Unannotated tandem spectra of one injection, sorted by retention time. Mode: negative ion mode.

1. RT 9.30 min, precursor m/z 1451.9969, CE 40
mass/charge | I
:--- | :---
152.9950 | 57.8
253.2173 | 34.4
279.2330 | 37.3
281.2486 | 70.6
305.2487 | 21.5
417.2410 | 11.5
671.4663 | 18.5
697.4822 | 25.1
723.4982 | 16.3
1451.9955 | 100.0

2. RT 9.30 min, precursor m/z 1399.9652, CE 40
mass/charge | I
:--- | :---
152.9949 | 49.9
227.2015 | 5.4
253.2173 | 70.8
279.2339 | 7.1
281.2486 | 56.3
389.2101 | 16.7
417.2427 | 8.5
671.4672 | 50.3
699.4969 | 8.3
1399.9642 | 100.0

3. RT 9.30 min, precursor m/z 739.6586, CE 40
mass/charge | I
:--- | :---
61.9871 | 100.0

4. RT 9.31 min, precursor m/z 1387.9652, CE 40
mass/charge | I
:--- | :---
152.9949 | 44.8
227.2013 | 19.3
241.2176 | 16.4
253.2169 | 33.7
267.2335 | 22.7
281.2488 | 46.5
645.4511 | 11.9
659.4686 | 14.4
685.4843 | 11.8
1387.9639 | 100.0

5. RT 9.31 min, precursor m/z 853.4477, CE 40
mass/charge | I
:--- | :---
61.9871 | 100.0
112.9174 | 15.4
301.8030 | 28.1
330.8643 | 15.7
419.4862 | 15.9
459.7324 | 16.3
761.1350 | 19.3

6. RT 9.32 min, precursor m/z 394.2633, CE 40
mass/charge | I
:--- | :---
59.0126 | 29.0
61.9871 | 100.0
301.7833 | 38.7
306.0909 | 26.6

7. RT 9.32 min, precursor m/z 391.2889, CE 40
mass/charge | I
:--- | :---
59.0125 | 100.0

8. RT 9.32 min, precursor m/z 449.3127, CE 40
mass/charge | I
:--- | :---
57.9708 | 38.4
285.2039 | 40.6
301.7731 | 100.0
301.8130 | 98.2

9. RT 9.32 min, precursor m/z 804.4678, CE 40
mass/charge | I
:--- | :---
268.9026 | 7.9
471.9828 | 8.9
479.4831 | 100.0
614.6849 | 8.6
640.9728 | 10.7
804.4654 | 40.5

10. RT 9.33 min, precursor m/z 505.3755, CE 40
mass/charge | I
:--- | :---
59.0125 | 100.0
301.7941 | 18.5
331.2661 | 2.2
445.3548 | 8.9
481.6758 | 2.1

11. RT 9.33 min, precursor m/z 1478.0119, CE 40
mass/charge | I
:--- | :---
152.9950 | 54.7
279.2332 | 43.3
281.2485 | 61.3
301.7743 | 11.8
305.2490 | 29.7
415.2269 | 11.0
697.4818 | 26.1
721.4837 | 8.9
723.4985 | 30.8
1478.0098 | 100.0

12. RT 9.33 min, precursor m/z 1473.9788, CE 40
mass/charge | I
:--- | :---
152.9949 | 22.2
214.9518 | 2.2
253.2171 | 16.9
254.9441 | 4.4
279.2332 | 15.7
281.2488 | 40.7
305.2489 | 12.6
855.4539 | 2.6
881.4676 | 2.7
1473.9785 | 100.0

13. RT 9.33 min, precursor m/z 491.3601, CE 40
mass/charge | I
:--- | :---
112.1206 | 28.2
211.7892 | 31.4
215.8304 | 42.3
301.7981 | 100.0
381.8688 | 34.5
391.4590 | 31.1
415.4606 | 30.7

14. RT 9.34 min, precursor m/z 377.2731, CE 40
mass/charge | I
:--- | :---
98.8704 | 82.0
241.1044 | 66.5
248.2594 | 68.0
290.6888 | 70.0
301.7747 | 92.8
301.8064 | 100.0
314.0222 | 74.3

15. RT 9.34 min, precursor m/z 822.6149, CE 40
mass/charge | I
:--- | :---
61.9870 | 100.0
301.7987 | 6.8
369.9159 | 3.3
373.3783 | 3.2

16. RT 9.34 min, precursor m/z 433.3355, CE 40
mass/charge | I
:--- | :---
59.0125 | 100.0
211.0452 | 11.2
213.2314 | 13.6
301.8013 | 15.0

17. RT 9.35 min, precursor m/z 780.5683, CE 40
mass/charge | I
:--- | :---
61.9871 | 100.0
134.0613 | 3.8
149.8160 | 4.1
160.9477 | 4.2
301.7786 | 4.9
301.8127 | 4.5
321.9225 | 4.0
365.8799 | 4.3
654.0091 | 3.8
661.2508 | 3.9

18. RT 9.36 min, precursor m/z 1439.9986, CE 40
mass/charge | I
:--- | :---
152.9948 | 100.0
253.2175 | 25.6
267.2333 | 56.3
279.2330 | 54.5
281.2487 | 94.5
282.2522 | 22.3
685.4838 | 25.3
686.4865 | 24.9
697.4808 | 26.9
698.4846 | 21.9

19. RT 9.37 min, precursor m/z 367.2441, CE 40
mass/charge | I
:--- | :---
52.9051 | 80.5
171.8202 | 84.0
190.0672 | 77.1
301.8004 | 100.0

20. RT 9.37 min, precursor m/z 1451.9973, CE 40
mass/charge | I
:--- | :---
152.9948 | 58.5
253.2172 | 30.2
279.2329 | 27.9
281.2486 | 76.5
305.2491 | 16.2
671.4656 | 15.9
697.4808 | 17.5
699.4968 | 14.4
723.4984 | 15.8
1451.9939 | 100.0

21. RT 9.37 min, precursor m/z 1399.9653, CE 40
mass/charge | I
:--- | :---
96.9685 | 7.3
152.9950 | 60.6
253.2175 | 95.2
255.2348 | 7.7
281.2489 | 66.2
301.7662 | 7.0
389.2106 | 16.2
417.2402 | 9.4
671.4696 | 49.9
1399.9607 | 100.0

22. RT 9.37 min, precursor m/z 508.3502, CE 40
mass/charge | I
:--- | :---
57.9762 | 29.3
59.0128 | 32.4
61.9871 | 100.0
140.9430 | 29.7
189.1401 | 30.1
195.7964 | 32.2
301.7746 | 40.7
301.8073 | 47.0

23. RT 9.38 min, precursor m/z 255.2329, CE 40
mass/charge | I
:--- | :---
63.8070 | 1.0
255.2329 | 100.0

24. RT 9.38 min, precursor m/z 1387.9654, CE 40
mass/charge | I
:--- | :---
152.9949 | 42.1
227.2026 | 14.5
241.2184 | 17.6
253.2169 | 34.8
281.2478 | 35.4
301.7833 | 53.2
645.4492 | 12.3
671.4666 | 15.6
685.4846 | 16.7
1387.9664 | 100.0

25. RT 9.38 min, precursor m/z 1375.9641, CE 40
mass/charge | I
:--- | :---
152.8835 | 5.2
152.9950 | 48.9
227.2015 | 52.2
255.2332 | 53.6
281.2491 | 49.0
301.7900 | 5.6
363.1944 | 7.9
645.4526 | 32.0
673.4816 | 31.6
1375.9617 | 100.0

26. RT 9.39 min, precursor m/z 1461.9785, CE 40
mass/charge | I
:--- | :---
152.9950 | 30.9
253.2163 | 10.5
254.9445 | 4.9
267.2327 | 27.7
279.2328 | 23.7
281.2489 | 45.8
307.2968 | 3.3
843.4642 | 3.9
1398.9447 | 3.9
1461.9775 | 100.0

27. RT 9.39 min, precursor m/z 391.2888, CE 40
mass/charge | I
:--- | :---
59.0125 | 100.0
301.7985 | 2.4

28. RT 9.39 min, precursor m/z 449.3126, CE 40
mass/charge | I
:--- | :---
71.9708 | 39.4
170.9335 | 57.7
301.7878 | 100.0
335.7848 | 49.6
358.4124 | 53.2

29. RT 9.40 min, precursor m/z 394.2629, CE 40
mass/charge | I
:--- | :---
59.0128 | 35.9
61.9870 | 100.0
285.2867 | 16.6
301.8056 | 20.9

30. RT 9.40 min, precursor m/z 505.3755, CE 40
mass/charge | I
:--- | :---
59.0126 | 100.0
86.0247 | 2.4
137.9096 | 2.2
259.1299 | 2.4
268.0708 | 2.6
301.7657 | 7.9
301.8096 | 13.9
445.3524 | 7.2
468.3120 | 2.7
501.4698 | 2.4

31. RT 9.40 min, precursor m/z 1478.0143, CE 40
mass/charge | I
:--- | :---
152.9948 | 84.6
279.2331 | 52.8
281.2486 | 100.0
282.2523 | 21.8
301.7901 | 32.0
305.2481 | 29.9
697.4838 | 14.5
698.4855 | 13.7
723.4991 | 15.5
724.4995 | 15.3

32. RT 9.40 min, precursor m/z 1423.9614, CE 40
mass/charge | I
:--- | :---
152.9947 | 26.2
214.9510 | 3.0
227.2009 | 9.6
253.2172 | 27.6
254.9443 | 4.9
255.2327 | 23.4
281.2489 | 46.3
301.7835 | 3.1
831.4585 | 3.0
1423.9612 | 100.0

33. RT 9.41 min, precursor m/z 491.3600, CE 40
mass/charge | I
:--- | :---
55.9433 | 50.7
168.0162 | 44.9
286.0730 | 42.8
301.8066 | 100.0

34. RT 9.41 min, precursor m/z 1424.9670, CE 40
mass/charge | I
:--- | :---
152.9951 | 26.2
227.2015 | 6.0
253.2175 | 19.5
254.2200 | 6.9
255.2327 | 17.3
256.2368 | 4.5
281.2484 | 32.6
282.2507 | 11.8
301.7884 | 3.2
1424.9664 | 100.0

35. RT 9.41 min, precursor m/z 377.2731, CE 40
mass/charge | I
:--- | :---
77.6611 | 46.1
89.8229 | 54.9
127.5260 | 47.1
301.7903 | 100.0
352.7538 | 49.3
356.0930 | 53.8

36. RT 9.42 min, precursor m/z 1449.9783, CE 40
mass/charge | I
:--- | :---
152.9948 | 26.2
161.1067 | 2.9
253.2171 | 33.6
254.9440 | 3.9
281.2485 | 70.1
301.8065 | 4.2
417.2433 | 3.3
829.4398 | 4.3
857.4812 | 6.2
1449.9785 | 100.0

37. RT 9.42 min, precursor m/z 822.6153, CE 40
mass/charge | I
:--- | :---
61.9870 | 100.0
76.4857 | 5.2
87.3235 | 4.6
102.0756 | 4.4
109.2088 | 4.5
135.8155 | 4.5
137.6680 | 4.5
166.3184 | 4.8
244.3881 | 4.5
301.7901 | 8.7

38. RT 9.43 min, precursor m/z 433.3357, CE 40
mass/charge | I
:--- | :---
52.3034 | 12.2
56.7967 | 12.3
59.0126 | 100.0
86.7161 | 13.7
104.7556 | 14.8

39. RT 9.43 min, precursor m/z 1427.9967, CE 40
mass/charge | I
:--- | :---
152.9949 | 47.4
253.2173 | 50.7
281.2486 | 100.0
389.2101 | 10.3
417.2413 | 16.4
435.2520 | 4.0
671.4670 | 34.3
699.4983 | 34.7
807.4604 | 3.4
1427.9961 | 88.7

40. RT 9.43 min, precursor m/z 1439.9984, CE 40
mass/charge | I
:--- | :---
152.9950 | 59.2
253.2173 | 16.8
267.2331 | 35.6
279.2325 | 37.6
281.2485 | 68.8
301.7774 | 13.2
415.2257 | 9.2
685.4820 | 22.7
697.4794 | 23.6
1439.9915 | 100.0

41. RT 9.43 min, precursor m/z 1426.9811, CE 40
mass/charge | I
:--- | :---
152.9949 | 60.4
253.2173 | 54.6
279.2339 | 7.3
281.2486 | 100.0
282.2528 | 12.3
389.2092 | 8.2
417.2389 | 13.2
671.4691 | 27.7
699.4973 | 27.2
1426.9816 | 55.7

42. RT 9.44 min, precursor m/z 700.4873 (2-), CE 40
mass/charge | I
:--- | :---
152.9952 | 11.9
227.2023 | 10.4
253.2169 | 25.4
255.2333 | 28.1
281.2488 | 100.0
282.2517 | 8.9
301.7840 | 16.7
389.2116 | 5.9
417.2429 | 12.3
700.4896 | 6.4

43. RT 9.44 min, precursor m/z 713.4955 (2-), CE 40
mass/charge | I
:--- | :---
152.9949 | 13.7
253.2175 | 25.6
254.2216 | 2.6
281.2485 | 100.0
282.2531 | 9.5
301.8011 | 4.6
389.2112 | 9.7
417.2426 | 12.7
581.3723 | 6.3
1145.7383 | 5.8

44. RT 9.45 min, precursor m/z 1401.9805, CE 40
mass/charge | I
:--- | :---
152.9949 | 53.8
227.2014 | 16.9
253.2173 | 42.6
255.2330 | 42.7
281.2487 | 74.5
645.4509 | 11.3
671.4672 | 26.0
673.4826 | 27.2
699.4989 | 11.5
1401.9792 | 100.0

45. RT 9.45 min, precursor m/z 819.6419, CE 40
mass/charge | I
:--- | :---
93.9949 | 14.4
198.0511 | 14.5
201.1652 | 15.5
220.1117 | 16.5
245.1221 | 18.1
445.0886 | 20.5
627.5222 | 100.0
759.6226 | 28.3

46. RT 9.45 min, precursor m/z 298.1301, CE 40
mass/charge | I
:--- | :---
60.9739 | 27.7
73.0412 | 4.7
164.0163 | 5.9
166.0324 | 19.2
182.0280 | 6.6
184.0429 | 100.0
254.1828 | 4.3
298.1259 | 7.4

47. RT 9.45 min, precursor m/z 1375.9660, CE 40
mass/charge | I
:--- | :---
152.9950 | 61.4
227.2018 | 39.4
253.2169 | 13.9
255.2333 | 75.8
281.2491 | 45.0
363.1945 | 5.7
391.2256 | 10.7
645.4503 | 31.6
673.4822 | 33.9
1375.9646 | 100.0

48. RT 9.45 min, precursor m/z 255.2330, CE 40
mass/charge | I
:--- | :---
129.0249 | 0.9
255.2330 | 100.0

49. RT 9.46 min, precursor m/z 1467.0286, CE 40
mass/charge | I
:--- | :---
152.9952 | 68.2
253.2171 | 32.1
254.2203 | 11.9
267.2332 | 22.4
281.2487 | 100.0
282.2532 | 32.6
305.2484 | 20.1
417.2404 | 15.7
686.4853 | 13.1
723.5004 | 12.5

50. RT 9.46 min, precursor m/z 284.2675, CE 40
mass/charge | I
:--- | :---
51.0147 | 4.2
78.0737 | 4.6
284.2674 | 100.0

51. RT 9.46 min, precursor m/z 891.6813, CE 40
mass/charge | I
:--- | :---
112.8957 | 32.1
375.3134 | 32.0
403.7105 | 34.5
586.9479 | 39.7
699.5607 | 100.0
831.6503 | 58.1

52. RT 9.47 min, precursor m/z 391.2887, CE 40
mass/charge | I
:--- | :---
59.0125 | 100.0
301.7906 | 3.2

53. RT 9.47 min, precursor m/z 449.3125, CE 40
mass/charge | I
:--- | :---
58.9913 | 56.8
147.9976 | 64.8
301.7893 | 100.0
350.3768 | 68.3
415.1951 | 60.4

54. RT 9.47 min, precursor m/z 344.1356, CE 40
mass/charge | I
:--- | :---
55.8936 | 96.0
114.5552 | 81.8
221.4923 | 100.0

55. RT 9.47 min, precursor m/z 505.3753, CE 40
mass/charge | I
:--- | :---
59.0125 | 100.0
301.7926 | 12.9
331.2672 | 2.9
445.3513 | 8.7

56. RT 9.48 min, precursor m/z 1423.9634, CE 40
mass/charge | I
:--- | :---
152.9951 | 28.2
227.2016 | 12.4
253.2173 | 29.0
254.9441 | 4.8
255.2332 | 25.8
281.2486 | 53.2
301.7697 | 7.2
301.8145 | 6.6
829.4453 | 3.1
1423.9618 | 100.0

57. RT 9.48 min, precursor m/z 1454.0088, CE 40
mass/charge | I
:--- | :---
152.9949 | 43.3
253.2169 | 9.1
279.2328 | 34.9
281.2486 | 80.4
282.2514 | 7.0
301.7959 | 13.4
417.2418 | 11.3
697.4846 | 22.8
699.5005 | 24.2
1454.0083 | 100.0

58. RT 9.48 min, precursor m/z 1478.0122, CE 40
mass/charge | I
:--- | :---
152.9950 | 52.1
279.2334 | 8.6
281.2487 | 100.0
282.2525 | 22.7
303.2330 | 8.3
417.2417 | 19.8
699.5000 | 18.2
700.5030 | 13.7
721.4855 | 16.3
722.4861 | 16.4

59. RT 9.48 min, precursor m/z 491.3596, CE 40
mass/charge | I
:--- | :---
78.8828 | 29.7
126.9868 | 29.2
215.8295 | 41.2
301.7906 | 100.0
476.1986 | 37.9

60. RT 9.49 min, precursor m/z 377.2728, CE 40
mass/charge | I
:--- | :---
50.6603 | 90.3
51.6446 | 95.7
76.3349 | 93.9
235.9135 | 89.3
310.3208 | 100.0

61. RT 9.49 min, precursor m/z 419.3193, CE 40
mass/charge | I
:--- | :---
55.8951 | 47.4
59.0125 | 100.0
301.7801 | 71.1
407.2076 | 51.8

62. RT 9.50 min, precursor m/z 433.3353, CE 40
mass/charge | I
:--- | :---
52.9313 | 13.2
59.0126 | 100.0
213.1105 | 12.6
218.8171 | 11.7
247.2417 | 11.4
301.8008 | 13.4

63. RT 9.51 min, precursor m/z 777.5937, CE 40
mass/charge | I
:--- | :---
111.0803 | 25.6
126.0444 | 23.5
128.0296 | 25.8
278.2364 | 24.9
294.1521 | 27.4
301.7961 | 53.5
627.5225 | 100.0
717.5732 | 63.3

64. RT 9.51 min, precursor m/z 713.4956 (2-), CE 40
mass/charge | I
:--- | :---
152.9949 | 11.5
253.2173 | 27.7
281.2485 | 100.0
282.2520 | 8.4
389.2113 | 6.4
417.2411 | 13.2
581.3752 | 3.9
1145.7402 | 4.5
1146.7346 | 2.1

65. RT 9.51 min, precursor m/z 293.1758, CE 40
mass/charge | I
:--- | :---
96.9590 | 13.7
136.0883 | 23.7
192.1147 | 20.9
193.1586 | 51.3
205.1234 | 8.6
220.1465 | 50.9
221.1542 | 100.0
236.1050 | 76.3
249.1851 | 19.7
293.1768 | 49.7

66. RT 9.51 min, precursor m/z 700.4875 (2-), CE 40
mass/charge | I
:--- | :---
152.9954 | 22.8
227.2019 | 10.9
253.2180 | 25.7
255.2342 | 18.9
281.2488 | 100.0
282.2525 | 16.4
301.7988 | 30.4
417.2416 | 12.9
508.3361 | 7.8
1288.7051 | 7.1

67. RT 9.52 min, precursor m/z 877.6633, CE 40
mass/charge | I
:--- | :---
105.9159 | 67.2
380.3540 | 79.5
559.8757 | 83.6
683.8091 | 92.6
741.6072 | 100.0

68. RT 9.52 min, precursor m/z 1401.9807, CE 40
mass/charge | I
:--- | :---
152.9948 | 56.2
227.2014 | 15.4
253.2173 | 37.6
255.2330 | 39.9
281.2487 | 74.1
645.4500 | 14.1
671.4672 | 24.2
673.4822 | 25.0
699.4984 | 15.2
1401.9786 | 100.0

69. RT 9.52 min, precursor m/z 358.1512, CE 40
mass/charge | I
:--- | :---
59.0126 | 100.0
146.1873 | 11.3
166.0324 | 34.6
184.0425 | 81.8
298.1311 | 42.7
301.7701 | 51.4
301.8134 | 58.1

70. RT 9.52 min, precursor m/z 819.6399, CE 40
mass/charge | I
:--- | :---
238.2097 | 13.5
301.7747 | 14.5
301.8074 | 13.0
627.5226 | 100.0
759.6204 | 47.0

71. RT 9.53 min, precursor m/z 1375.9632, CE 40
mass/charge | I
:--- | :---
152.9949 | 47.9
227.2020 | 24.2
253.2172 | 22.8
255.2328 | 77.2
281.2485 | 35.4
301.8038 | 9.4
391.2261 | 10.6
645.4467 | 31.7
673.4873 | 32.2
1375.9596 | 100.0

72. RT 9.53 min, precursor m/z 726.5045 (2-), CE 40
mass/charge | I
:--- | :---
152.9949 | 21.0
201.9358 | 4.5
279.2330 | 27.1
280.2354 | 4.7
281.2489 | 100.0
282.2525 | 21.2
301.7994 | 5.9
417.2399 | 7.9
594.3789 | 7.0
595.3848 | 6.1

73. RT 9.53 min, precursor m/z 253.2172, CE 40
mass/charge | I
:--- | :---
59.0124 | 1.6
253.2173 | 100.0

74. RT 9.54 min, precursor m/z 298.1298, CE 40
mass/charge | I
:--- | :---
60.9739 | 39.0
119.0514 | 4.3
166.0323 | 13.7
182.0267 | 6.2
184.0427 | 100.0
212.0000 | 4.1
298.1270 | 6.6

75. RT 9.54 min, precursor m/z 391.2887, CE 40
mass/charge | I
:--- | :---
59.0125 | 100.0
301.7912 | 2.4
331.2678 | 2.5

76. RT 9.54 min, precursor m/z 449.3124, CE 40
mass/charge | I
:--- | :---
50.2315 | 31.8
59.3481 | 29.4
121.2936 | 30.9
138.9464 | 33.1
301.7686 | 61.6
301.8105 | 100.0

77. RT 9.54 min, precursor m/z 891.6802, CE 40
mass/charge | I
:--- | :---
299.2142 | 27.9
301.8002 | 35.6
374.2161 | 27.1
393.2839 | 29.0
699.5640 | 100.0
741.6074 | 88.8
831.6623 | 57.2

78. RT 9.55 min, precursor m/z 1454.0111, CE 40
mass/charge | I
:--- | :---
152.9950 | 48.4
253.2173 | 6.2
279.2331 | 42.1
281.2487 | 99.7
415.2260 | 9.6
417.2413 | 17.4
435.2517 | 4.0
697.4823 | 35.5
699.4978 | 34.2
1454.0104 | 100.0

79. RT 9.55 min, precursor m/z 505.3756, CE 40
mass/charge | I
:--- | :---
59.0125 | 100.0
301.7784 | 11.1
301.8198 | 2.3
331.2693 | 2.6
445.3564 | 7.3

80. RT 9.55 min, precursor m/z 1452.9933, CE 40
mass/charge | I
:--- | :---
152.9951 | 41.6
253.2182 | 18.1
254.2208 | 11.9
279.2324 | 13.4
281.2485 | 66.2
282.2519 | 22.2
301.8087 | 15.8
697.4796 | 8.2
699.4972 | 8.3
1452.9873 | 100.0

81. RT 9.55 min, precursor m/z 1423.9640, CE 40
mass/charge | I
:--- | :---
152.9948 | 24.1
227.2023 | 13.5
253.2174 | 33.1
254.9443 | 6.3
255.2338 | 26.9
281.2484 | 60.0
301.7811 | 5.9
1064.7734 | 4.9
1159.7111 | 5.7
1423.9607 | 100.0

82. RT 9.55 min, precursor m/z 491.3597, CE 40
mass/charge | I
:--- | :---
54.2674 | 57.5
58.3590 | 39.8
64.1597 | 44.5
115.4073 | 45.1
215.8298 | 64.6
301.7974 | 100.0
311.8680 | 46.5

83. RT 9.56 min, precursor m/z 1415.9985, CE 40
mass/charge | I
:--- | :---
152.9949 | 100.0
214.9700 | 14.5
253.2162 | 89.8
269.2487 | 77.8
281.2488 | 66.6
282.2520 | 25.6
301.7857 | 18.3
671.4774 | 17.6
672.4689 | 12.9
688.5014 | 24.4

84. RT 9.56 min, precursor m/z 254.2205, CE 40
mass/charge | I
:--- | :---
50.7891 | 7.3
52.3738 | 6.6
63.4257 | 7.0
68.2575 | 7.8
75.4277 | 7.0
81.5345 | 7.1
112.8982 | 7.4
220.1503 | 9.1
254.2208 | 100.0

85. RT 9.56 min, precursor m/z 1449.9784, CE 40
mass/charge | I
:--- | :---
152.9949 | 20.1
161.1055 | 3.5
253.2173 | 26.2
254.9441 | 4.4
255.2329 | 1.8
281.2486 | 56.0
417.2430 | 2.0
829.4414 | 4.7
857.4695 | 4.8
1449.9784 | 100.0

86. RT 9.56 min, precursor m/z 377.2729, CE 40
mass/charge | I
:--- | :---
61.7918 | 43.0
94.2315 | 41.3
95.8474 | 42.3
213.9420 | 47.1
301.7993 | 100.0

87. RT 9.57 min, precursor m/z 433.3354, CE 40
mass/charge | I
:--- | :---
59.0126 | 100.0
155.9930 | 13.0
170.1730 | 13.8
301.7953 | 28.3
346.2744 | 14.6
427.1695 | 18.0

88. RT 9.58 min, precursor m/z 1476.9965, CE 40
mass/charge | I
:--- | :---
152.9948 | 20.5
164.1078 | 3.7
253.2178 | 3.0
254.9434 | 4.0
279.2329 | 20.3
280.2364 | 6.0
281.2485 | 51.5
282.2520 | 15.0
858.4767 | 2.9
1476.9965 | 100.0

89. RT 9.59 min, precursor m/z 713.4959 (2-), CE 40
mass/charge | I
:--- | :---
152.9948 | 13.4
253.2174 | 23.2
279.2333 | 3.5
281.2487 | 100.0
281.2831 | 5.3
282.2525 | 6.5
301.8004 | 3.7
389.2123 | 3.4
417.2410 | 11.7
1425.8972 | 3.2

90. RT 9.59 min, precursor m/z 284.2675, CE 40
mass/charge | I
:--- | :---
53.3966 | 4.0
85.5637 | 4.9
284.2671 | 100.0

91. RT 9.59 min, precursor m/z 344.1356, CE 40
mass/charge | I
:--- | :---
64.3410 | 60.9
136.4075 | 73.2
177.8259 | 67.2
301.7959 | 100.0

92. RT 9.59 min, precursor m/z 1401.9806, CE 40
mass/charge | I
:--- | :---
152.9949 | 59.6
227.2012 | 17.2
253.2172 | 41.8
255.2328 | 44.6
281.2487 | 76.2
645.4507 | 10.9
671.4668 | 23.7
673.4809 | 24.9
699.5029 | 9.9
1401.9805 | 100.0

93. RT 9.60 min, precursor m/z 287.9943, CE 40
mass/charge | I
:--- | :---
50.3016 | 4.7
50.5736 | 4.7
51.5909 | 4.3
59.0125 | 100.0
86.2222 | 4.4
227.9737 | 7.1
243.6186 | 5.2

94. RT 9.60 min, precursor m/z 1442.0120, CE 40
mass/charge | I
:--- | :---
152.9951 | 46.5
253.2177 | 16.8
267.2326 | 34.8
269.2490 | 12.6
281.2489 | 72.7
295.2650 | 12.0
301.7775 | 10.5
685.4813 | 20.2
699.4974 | 18.5
1442.0107 | 100.0

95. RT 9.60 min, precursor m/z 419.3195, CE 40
mass/charge | I
:--- | :---
59.0128 | 100.0
192.8577 | 59.1
241.7943 | 68.6
263.8810 | 62.3
267.2125 | 54.9
301.7775 | 72.1

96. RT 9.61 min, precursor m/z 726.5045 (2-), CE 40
mass/charge | I
:--- | :---
152.9953 | 19.7
253.2172 | 5.6
279.2332 | 25.3
280.2361 | 5.8
281.2486 | 100.0
282.2530 | 19.0
301.7976 | 7.8
415.2238 | 5.4
417.2422 | 11.3
594.3860 | 6.7

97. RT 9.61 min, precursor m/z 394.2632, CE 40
mass/charge | I
:--- | :---
61.9871 | 100.0
93.9342 | 19.8
301.8008 | 29.5
388.9088 | 18.1

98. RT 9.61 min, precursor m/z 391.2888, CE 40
mass/charge | I
:--- | :---
59.0125 | 100.0

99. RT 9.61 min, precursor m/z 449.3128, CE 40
mass/charge | I
:--- | :---
104.9983 | 46.1
118.8473 | 52.8
221.7762 | 62.7
301.7773 | 100.0

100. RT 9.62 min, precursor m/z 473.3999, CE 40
mass/charge | I
:--- | :---
50.9908 | 4.1
85.1058 | 4.2
94.8745 | 4.6
112.8935 | 5.2
301.7912 | 8.0
473.3996 | 100.0

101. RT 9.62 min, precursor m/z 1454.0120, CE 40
mass/charge | I
:--- | :---
152.9948 | 48.0
253.2174 | 5.4
279.2329 | 37.5
281.2485 | 100.0
415.2258 | 8.1
417.2412 | 16.5
435.2515 | 4.1
697.4826 | 32.1
699.4980 | 30.1
1454.0110 | 90.1

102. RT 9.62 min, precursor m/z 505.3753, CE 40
mass/charge | I
:--- | :---
59.0126 | 100.0
289.3068 | 2.3
301.7935 | 9.9
383.9669 | 2.1
445.3532 | 6.0

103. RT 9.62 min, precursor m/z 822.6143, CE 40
mass/charge | I
:--- | :---
61.9870 | 100.0
72.2594 | 4.0
120.2733 | 3.3
301.8027 | 29.5

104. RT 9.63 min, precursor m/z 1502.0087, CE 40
mass/charge | I
:--- | :---
152.9949 | 29.7
166.8896 | 4.5
203.6183 | 4.0
281.2486 | 74.3
301.7972 | 4.2
305.2484 | 23.9
417.2423 | 3.7
1312.1952 | 3.7
1438.9592 | 4.2
1502.0078 | 100.0

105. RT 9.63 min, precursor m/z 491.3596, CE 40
mass/charge | I
:--- | :---
107.1465 | 11.0
125.9263 | 12.6
137.9598 | 10.2
301.7957 | 100.0

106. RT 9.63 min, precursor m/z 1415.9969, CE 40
mass/charge | I
:--- | :---
152.9949 | 58.0
241.2170 | 13.0
253.2169 | 24.9
255.2327 | 25.5
267.2328 | 17.1
269.2487 | 20.1
281.2487 | 75.5
671.4655 | 17.1
687.4910 | 13.0
1415.9955 | 100.0

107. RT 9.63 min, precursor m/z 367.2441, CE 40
mass/charge | I
:--- | :---
52.9492 | 56.2
301.7716 | 67.2
301.8058 | 100.0
310.8992 | 56.8
351.1942 | 56.6

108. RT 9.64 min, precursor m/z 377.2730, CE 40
mass/charge | I
:--- | :---
54.3696 | 12.3
98.7991 | 12.2
134.4685 | 12.5
178.0727 | 12.1
301.7820 | 100.0
301.8235 | 24.1

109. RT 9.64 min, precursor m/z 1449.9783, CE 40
mass/charge | I
:--- | :---
152.9948 | 20.7
161.1067 | 3.3
253.2175 | 25.5
254.9439 | 2.6
255.2331 | 4.0
279.2330 | 3.7
281.2487 | 59.6
829.4449 | 3.1
857.4696 | 4.9
1449.9781 | 100.0

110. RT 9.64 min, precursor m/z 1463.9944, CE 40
mass/charge | I
:--- | :---
152.9951 | 52.5
253.2177 | 21.9
254.2216 | 7.6
254.9460 | 7.8
267.2338 | 33.0
281.2485 | 100.0
282.2530 | 32.9
295.2640 | 9.6
301.7834 | 8.5
1115.7328 | 7.2

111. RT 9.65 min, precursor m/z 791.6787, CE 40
mass/charge | I
:--- | :---
59.0126 | 100.0
117.1106 | 5.8
491.3396 | 7.5
659.2986 | 7.0

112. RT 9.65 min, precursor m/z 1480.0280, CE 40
mass/charge | I
:--- | :---
152.9948 | 46.8
279.2329 | 6.5
281.2485 | 100.0
305.2486 | 28.8
417.2419 | 17.9
435.2516 | 4.4
441.2417 | 7.4
699.4984 | 31.4
723.4992 | 30.0
1480.0254 | 85.4

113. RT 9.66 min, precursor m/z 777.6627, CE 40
mass/charge | I
:--- | :---
253.0350 | 49.0
301.7826 | 90.4
366.0292 | 46.5
508.8638 | 46.5
627.5222 | 100.0
682.7486 | 48.1
717.5660 | 78.2
719.7291 | 76.1

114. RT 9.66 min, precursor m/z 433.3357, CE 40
mass/charge | I
:--- | :---
55.7889 | 11.4
59.0125 | 100.0
60.5381 | 10.7
64.3598 | 11.0
64.5882 | 11.3
129.7177 | 12.8
223.2364 | 11.9
270.4445 | 14.1
274.5569 | 11.5
333.7520 | 12.6

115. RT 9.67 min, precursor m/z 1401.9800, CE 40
mass/charge | I
:--- | :---
152.9948 | 53.3
227.2006 | 13.3
253.2168 | 43.3
255.2335 | 39.1
281.2483 | 71.3
301.7749 | 12.3
301.8074 | 12.2
671.4669 | 28.4
673.4836 | 27.7
1401.9790 | 100.0

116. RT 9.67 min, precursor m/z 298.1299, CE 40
mass/charge | I
:--- | :---
51.9186 | 5.5
60.9738 | 39.1
166.0324 | 18.0
182.0292 | 6.2
184.0153 | 8.6
184.0429 | 100.0
193.0939 | 5.1
228.0267 | 5.1

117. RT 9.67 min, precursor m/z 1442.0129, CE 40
mass/charge | I
:--- | :---
152.9950 | 49.8
253.2174 | 15.7
267.2331 | 38.4
281.2487 | 100.0
295.2637 | 8.2
403.2261 | 6.8
417.2411 | 12.4
685.4824 | 28.4
699.4980 | 28.4
1442.0120 | 80.7

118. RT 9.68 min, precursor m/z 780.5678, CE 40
mass/charge | I
:--- | :---
61.9430 | 5.3
61.9871 | 100.0
142.0397 | 5.4
200.0286 | 5.0
223.0715 | 5.7
301.7948 | 7.7
325.9167 | 5.2
329.1609 | 5.8
371.8727 | 5.6
747.5618 | 7.2

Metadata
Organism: Homo sapiens
Acquired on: Thermo Q Exactive HF hybrid Orbitrap
This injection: strain: A549; treatment: mock infection (DMEM only); material: A549 cells; time: 4 days
Dataset: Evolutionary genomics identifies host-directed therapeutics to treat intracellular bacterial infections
